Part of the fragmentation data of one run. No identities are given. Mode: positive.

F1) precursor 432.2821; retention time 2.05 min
415.260	999
432.281	692
137.073	178
384.835	178
157.017	173
178.116	163
135.001	149
236.097	149
362.933	149
373.131	139
394.157	139
314.953	135
416.247	130
120.082	125

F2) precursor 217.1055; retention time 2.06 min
217.105	999
132.958	356
173.984	237
150.969	149
168.975	140
191.996	140
174.984	126
192.987	123
113.985	117
157.896	102
113.961	91
95.086	85
111.984	82
140.117	82

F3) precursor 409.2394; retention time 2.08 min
409.238	999
217.134	204
86.099	187
245.132	180
120.082	178
110.072	164
84.082	161
233.171	138
129.103	137
209.106	117
320.138	104
340.203	101
322.189	65
234.173	55

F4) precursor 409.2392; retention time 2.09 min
409.238	999
110.072	214
86.098	159
129.105	134
120.081	112
120.121	72
374.225	67
233.162	64
304.177	63
363.192	60
364.933	60
245.098	58
348.137	57
340.712	53

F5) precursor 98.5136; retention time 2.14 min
87.005	999
96.012	469
86.010	120
87.083	120
95.996	120
86.960	69
87.042	47

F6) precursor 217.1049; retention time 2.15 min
217.107	999
192.982	213
193.002	213
132.961	171
173.988	143
155.977	128
91.053	104
131.930	94
197.049	91
133.962	85
162.080	85
179.003	85
176.972	76
197.953	73

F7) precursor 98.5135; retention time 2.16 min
87.005	999
96.009	906
86.009	488
90.951	194
88.006	186

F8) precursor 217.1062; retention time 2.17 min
217.107	999
173.986	238
150.974	234
151.937	165
192.977	158
84.085	138
163.047	131
158.068	121
148.028	114
98.979	107
116.059	107
84.916	96
155.974	96
169.945	86

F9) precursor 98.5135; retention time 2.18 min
87.006	999
96.010	994
90.946	415
77.999	207

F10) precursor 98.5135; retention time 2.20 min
87.006	999
96.010	408
95.031	130
87.900	113
97.011	113

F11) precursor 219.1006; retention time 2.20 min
219.102	999
213.001	123
209.054	81
154.945	75
123.062	70
116.002	62
117.073	62
155.049	57
191.980	57
163.028	55
177.020	48
217.100	48
137.098	42
205.014	42

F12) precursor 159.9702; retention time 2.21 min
131.086	999
129.072	692
91.056	341
128.063	322
117.072	250
115.060	168
119.049	162
131.050	145
132.091	131
159.972	128
120.053	125
133.066	105
98.965	102
116.990	102

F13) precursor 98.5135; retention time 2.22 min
87.006	999
96.011	450
95.956	286
84.004	228
90.951	222
88.005	187
78.000	181

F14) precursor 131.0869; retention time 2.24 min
131.088	999
113.971	98
86.095	69
128.105	69
95.047	62
112.077	53

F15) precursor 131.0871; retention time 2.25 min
131.087	999
103.054	160
86.094	108
90.909	91
122.022	89
111.967	66
116.063	55

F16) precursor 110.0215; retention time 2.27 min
87.004	999
96.010	831
105.015	263
98.016	224
77.999	186
88.007	116
86.008	109
90.949	109
89.001	91
87.938	81
99.948	70

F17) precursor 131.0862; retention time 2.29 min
131.087	999
86.098	236
113.963	175
103.055	155
117.069	98
129.070	90
116.068	69

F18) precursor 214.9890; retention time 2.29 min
197.116	999
179.110	446
191.973	324
192.978	295
117.070	267
149.942	258
167.967	220
132.958	206
150.980	192
209.984	160
201.930	155
155.022	136
93.074	131
154.128	131

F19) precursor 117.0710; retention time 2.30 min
117.071	999
115.057	133
114.029	74
74.941	39
98.980	36
102.946	32
75.021	31
112.993	25
110.957	22

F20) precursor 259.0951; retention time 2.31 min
259.097	999
219.100	545
237.122	164
198.119	158
192.022	121
200.980	115
219.032	106
118.078	98
135.094	92
164.989	92
200.027	92
128.061	86
145.053	86
154.942	86

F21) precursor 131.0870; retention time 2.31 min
131.085	999
113.965	553
120.026	145
108.038	141
115.070	131
116.063	131
86.099	102
122.027	102

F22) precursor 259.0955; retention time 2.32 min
259.097	999
195.018	183
158.997	179
210.992	148
131.005	140
134.930	140
219.094	136
233.068	132
121.068	124
203.085	124
229.129	124
176.977	120
237.111	117
219.021	113

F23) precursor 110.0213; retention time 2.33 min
87.005	999
96.010	794
99.015	264
110.018	87
78.000	74

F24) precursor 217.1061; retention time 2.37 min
217.104	999
192.983	158
210.985	148
173.977	122
192.961	122
174.951	108
189.089	99
194.034	94
134.894	92
134.848	85
159.084	85
193.004	78
165.998	73
158.088	66

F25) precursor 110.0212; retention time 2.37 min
96.011	999
95.011	165
87.004	121
99.017	100
107.027	68
98.852	59
90.950	56

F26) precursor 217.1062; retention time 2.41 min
217.107	999
173.986	150
192.975	130
150.971	115
155.984	107
194.002	104
174.959	98
100.051	90
132.956	90
96.011	78
142.969	78
174.987	66
146.949	61
157.140	61

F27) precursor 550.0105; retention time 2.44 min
526.996	999
133.974	306
527.490	193
220.974	161
134.968	158
548.035	158
537.986	151
505.567	135
525.999	135
526.499	129
179.155	116
257.064	103
131.003	100
189.091	100

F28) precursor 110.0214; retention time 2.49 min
96.011	999
87.005	660
99.014	549
98.013	292
97.946	187
94.990	152
90.950	117

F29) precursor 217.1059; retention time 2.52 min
217.105	999
173.989	139
194.985	125
195.009	113
166.953	105
98.976	96
156.984	93
171.148	93
171.113	91
187.013	88
128.955	85
142.953	76
200.131	76
176.125	74

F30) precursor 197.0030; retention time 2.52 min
173.988	999
155.974	310
132.960	241
174.995	185
107.084	177
150.966	172
133.101	142
176.072	134
149.974	125
115.962	121
186.078	116
119.049	90
197.000	90
131.002	86

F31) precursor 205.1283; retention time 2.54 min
205.129	999
187.116	170
187.081	109
189.101	82
157.986	77
127.084	59
163.108	59
87.080	52
159.087	52
181.018	52
121.965	46
158.059	38

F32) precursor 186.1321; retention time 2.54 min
163.119	999
186.132	668
181.123	391
141.004	281
145.104	241
114.969	191
77.008	171
116.987	171
125.989	171
74.939	166
145.083	166
173.980	161
164.031	146
121.031	141

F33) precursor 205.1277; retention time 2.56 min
205.126	999
187.121	464
146.107	98
158.974	98
107.054	95
169.077	95
180.989	86
104.021	83
171.084	80
190.009	77
163.002	74
170.963	74
117.072	71
176.987	71

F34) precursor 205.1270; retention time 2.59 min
205.127	999
172.071	137
155.978	130
163.127	127
91.059	106
126.035	103
170.986	100
127.096	93
162.955	93
141.074	86
159.977	79
121.031	65
143.063	62
197.060	62

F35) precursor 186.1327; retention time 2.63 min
163.116	999
186.134	583
181.127	341
127.092	231
98.976	191
116.991	153
164.118	153
117.073	141
121.030	110
129.069	107
142.087	104
86.100	98
142.034	92
131.088	84

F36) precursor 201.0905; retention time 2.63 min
201.090	999
98.976	162
177.981	153
112.997	150
176.982	132
161.096	129
177.959	129
131.035	108
195.962	96
116.964	81
158.012	75
158.050	72
158.954	63
118.940	60

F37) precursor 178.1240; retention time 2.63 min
178.124	999
117.072	101
119.049	85
161.100	80
119.090	77
113.964	69
161.132	69
131.085	58
136.965	56
135.931	53
137.047	37

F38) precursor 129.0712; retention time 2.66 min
129.070	999
97.970	94
117.984	90
112.078	61
119.949	40

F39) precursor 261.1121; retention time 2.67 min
261.112	999
179.130	159
238.925	148
199.071	140
220.024	101
169.020	97
98.976	89
130.051	89
117.071	86
194.011	47

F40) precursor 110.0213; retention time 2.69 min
87.005	999
96.011	451
95.015	146
88.009	139
99.949	135
97.011	94
98.016	94
90.950	79
99.013	71

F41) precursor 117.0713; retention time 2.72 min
117.070	999
115.056	78

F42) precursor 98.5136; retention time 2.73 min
87.005	999
96.012	375
77.998	67

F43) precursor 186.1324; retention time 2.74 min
163.117	999
186.134	459
145.107	226
146.106	195
176.075	149
107.087	134
163.962	122
182.127	111
111.118	107
121.035	107
183.129	96
99.064	92
130.017	92
181.124	92

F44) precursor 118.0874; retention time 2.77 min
118.087	999
107.023	65
98.978	54

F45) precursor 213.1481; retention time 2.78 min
213.150	999
195.130	168
149.939	142
99.080	101
131.929	94
169.022	72
113.967	70
92.969	67
209.987	65
177.115	62
130.085	60
115.075	50
155.057	48
129.068	46

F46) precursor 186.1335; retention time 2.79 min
163.117	999
181.126	436
186.132	302
159.009	172
177.020	165
129.976	149
116.063	126
162.993	126
131.979	119
164.988	119
143.958	111
117.981	107
143.993	107
85.048	103

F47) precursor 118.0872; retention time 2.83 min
118.087	999
104.939	39

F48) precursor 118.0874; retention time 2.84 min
118.087	999
115.059	113
94.937	49
76.931	45

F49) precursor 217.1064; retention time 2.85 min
217.107	999
173.985	183
205.056	157
83.089	116
91.058	101
195.025	101
211.962	97
151.939	94
111.984	86
153.019	86
129.097	82
192.986	79
169.951	75
183.016	75

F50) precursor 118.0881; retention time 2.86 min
118.088	999
104.039	55
106.022	49
94.982	37

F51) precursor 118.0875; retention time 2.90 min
118.086	999
115.054	84
112.993	79
86.930	44

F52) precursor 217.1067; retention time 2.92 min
217.106	999
192.966	87
163.058	78
135.973	68
138.124	59
159.016	59
85.026	57
136.939	54
157.032	54
81.072	49
181.129	49
208.090	49
134.885	45
155.977	45

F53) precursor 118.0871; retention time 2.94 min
118.088	999
115.057	65
76.935	54

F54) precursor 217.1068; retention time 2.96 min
217.106	999
177.015	109
129.988	96
133.934	94
176.152	91
167.029	71
153.937	68
215.088	63
176.958	61
177.955	58
192.986	53

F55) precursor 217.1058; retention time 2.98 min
217.107	999
126.094	128
133.930	97
213.097	94
131.087	85
169.952	85
209.194	71
191.998	68
151.979	63
166.981	51
153.939	48

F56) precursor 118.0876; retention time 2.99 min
118.087	999
98.975	142
111.023	117
76.934	109
115.967	92

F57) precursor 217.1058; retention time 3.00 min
217.105	999
151.940	160
155.974	154
187.969	116
128.076	110
192.965	110
176.915	98
169.948	80
169.125	77
176.953	74
150.992	71
87.044	62
174.955	62
174.982	62

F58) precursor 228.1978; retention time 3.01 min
228.199	999
95.087	221
193.159	212
186.957	164
211.168	125
149.128	116
196.077	101
143.092	98
155.102	98
195.994	98
175.151	86
176.154	83
98.977	81
224.940	78

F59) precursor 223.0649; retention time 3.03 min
223.063	999
207.035	397
209.013	256
200.982	136
192.008	134
178.135	108
210.015	96
147.119	69
191.007	65
210.059	65
131.008	59
172.963	57
153.008	55
142.918	45

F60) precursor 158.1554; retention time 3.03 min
158.155	999
116.974	108
128.061	103
131.084	88
129.097	67
141.070	62
129.070	57
115.967	48
115.950	41

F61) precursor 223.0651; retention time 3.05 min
223.065	999
207.032	145
209.013	136
208.034	76
205.197	47
191.004	42
171.054	41
155.974	37
159.968	32
119.056	29
141.958	29
180.995	27
144.977	26
220.943	24

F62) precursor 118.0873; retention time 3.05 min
118.089	999
94.939	71
113.964	71
74.939	64

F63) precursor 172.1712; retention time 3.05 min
172.170	999
167.974	93
121.029	73
132.010	71
102.044	57
131.977	55
154.971	55
149.061	52
155.980	48
145.961	43
169.101	43
150.970	39

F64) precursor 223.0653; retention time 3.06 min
223.066	999
209.014	184
127.036	147
191.000	125
207.037	125
189.066	100
182.978	97
210.064	97
182.965	91
176.014	87
151.060	78
198.990	78
149.026	75
178.998	75

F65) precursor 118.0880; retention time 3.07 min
118.088	999
76.934	73
115.035	67
92.944	52

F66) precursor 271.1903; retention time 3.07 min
271.188	999
195.138	272
255.161	210
187.991	176
252.218	157
210.904	142
152.082	138
217.964	130
130.084	122
179.108	122
229.148	119
95.092	115
119.086	111
256.166	107

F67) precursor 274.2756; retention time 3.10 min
274.277	999
178.108	144
156.886	111
248.965	111
83.087	97
214.988	87
170.009	80
143.997	60
151.985	47
238.946	37

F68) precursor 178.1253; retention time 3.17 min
178.122	999
155.973	153
143.058	131
140.958	97
174.997	90
98.977	86
135.921	86
153.940	75
119.052	67
159.976	52

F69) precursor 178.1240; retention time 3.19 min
178.125	999
135.928	143
119.065	131
159.012	122
105.069	104
119.049	104
167.022	89
155.974	80
125.968	74
153.938	71
125.098	65
129.062	65
172.974	54
159.968	36

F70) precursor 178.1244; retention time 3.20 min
178.124	999
119.054	235
149.015	189
131.089	148
141.000	104
74.935	99
155.972	93
165.990	90
166.017	88
119.953	82
152.071	82
138.980	79
91.054	77
136.955	74

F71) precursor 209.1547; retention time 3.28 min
209.156	999
151.073	140
182.052	140
125.987	119
149.059	119
152.064	108
149.105	98
140.976	87
148.951	84
148.994	84
175.074	77
130.074	73
149.018	38

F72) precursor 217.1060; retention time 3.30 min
217.106	999
211.975	115
151.940	110
194.950	80
183.069	74
117.023	69
129.069	66
170.957	63
173.966	63
174.997	60
174.962	55
201.036	49
173.999	44

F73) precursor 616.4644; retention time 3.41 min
616.465	999
117.095	314
449.226	166
470.082	166
354.920	152
175.134	148
598.893	148
167.021	139
233.177	139
444.329	134
175.114	130
235.134	130
291.215	130
407.316	125

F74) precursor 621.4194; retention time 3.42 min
621.420	999
336.971	25
584.888	25
239.184	23
348.930	22
388.391	19
566.890	19
143.124	18
561.908	18
555.468	17
217.111	17
455.831	17
466.976	17
331.926	16

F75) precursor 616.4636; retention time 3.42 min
616.469	999
599.434	206
517.432	169
453.226	160
350.281	136
365.926	136
485.068	132
233.175	127
291.208	123
525.829	123
600.437	123
133.090	119
412.753	119
430.754	115

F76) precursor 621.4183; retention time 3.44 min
621.421	999
540.012	31
132.977	28
245.924	27
331.955	26
244.925	25
443.104	23
467.109	23
354.772	22
166.868	21
238.900	21
414.219	20
532.336	20
361.081	19

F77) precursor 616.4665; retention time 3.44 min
616.467	999
117.092	758
233.180	383
81.067	291
370.919	258
599.432	258
175.133	250
291.210	250
482.799	250
246.884	233
556.038	233
608.678	233
575.073	216
453.010	200

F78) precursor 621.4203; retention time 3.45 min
621.421	999
466.271	53
183.928	51
477.990	51
310.325	46
558.029	44
311.954	43
619.401	40
366.753	39
602.609	39
155.064	36
186.964	36
436.680	36
503.543	36

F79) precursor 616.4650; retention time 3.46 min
616.467	999
580.239	169
519.208	164
215.054	155
234.166	145
419.982	141
361.138	131
396.759	127
447.927	127
599.426	127
454.721	122
598.027	122
128.941	117
589.109	117

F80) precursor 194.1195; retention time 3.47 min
194.121	999
135.048	435
103.041	148
131.081	130
153.008	130
89.063	116
141.984	111
146.997	106
170.989	106
172.974	106
139.056	102
169.963	102
169.991	102
107.963	97

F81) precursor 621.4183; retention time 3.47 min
621.420	999
420.858	73
619.345	73
341.813	68
540.006	68
341.056	66
522.766	66
127.091	60
369.099	60
140.082	59
246.835	53
522.871	52
558.066	50
477.991	48

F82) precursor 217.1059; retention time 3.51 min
217.107	999
153.942	153
151.947	142
210.927	142
152.061	119
176.074	119
146.999	108
162.939	104
174.978	104
213.992	93
192.977	86
111.080	82
116.987	82
133.930	82

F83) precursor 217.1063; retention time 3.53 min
217.107	999
133.927	98
185.072	95
196.985	92
132.965	89
201.992	85
150.964	76
133.099	73
117.986	66
193.005	66
204.099	66
137.117	60
151.933	60
193.999	60

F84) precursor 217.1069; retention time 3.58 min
217.105	999
174.959	110
187.150	100
208.104	100
198.912	84
133.932	76
135.080	76
111.046	69
194.984	55
210.988	55
115.964	50
150.967	50
167.023	48
199.068	43

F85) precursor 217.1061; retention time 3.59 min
217.106	999
131.011	158
133.929	121
155.972	96
199.172	96
135.924	90
151.942	90
203.111	90
153.062	86
191.970	86
97.994	83
171.903	83
169.950	72
117.962	69

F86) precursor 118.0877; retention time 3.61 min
118.088	999
115.059	55
100.078	50
98.973	32

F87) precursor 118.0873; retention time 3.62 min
118.087	999
85.945	55
112.956	48

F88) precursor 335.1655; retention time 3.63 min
335.162	999
307.085	130
199.040	119
214.979	119
289.814	115
274.889	108
85.103	104
238.908	104
243.014	104
251.900	100
218.896	93
277.880	93
227.027	89
275.198	89

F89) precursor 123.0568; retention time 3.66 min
123.056	999
97.977	118
113.967	97
97.036	85
99.949	59
117.960	59
90.952	51

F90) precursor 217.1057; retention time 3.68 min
217.106	999
133.931	211
199.176	81
135.926	78
212.938	78
169.951	70
199.072	60
192.000	52
174.960	50

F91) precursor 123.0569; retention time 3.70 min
123.057	999
113.967	103
88.024	59
81.072	39
115.943	37
115.969	37

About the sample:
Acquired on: maXis
Sample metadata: run type: blank
Study: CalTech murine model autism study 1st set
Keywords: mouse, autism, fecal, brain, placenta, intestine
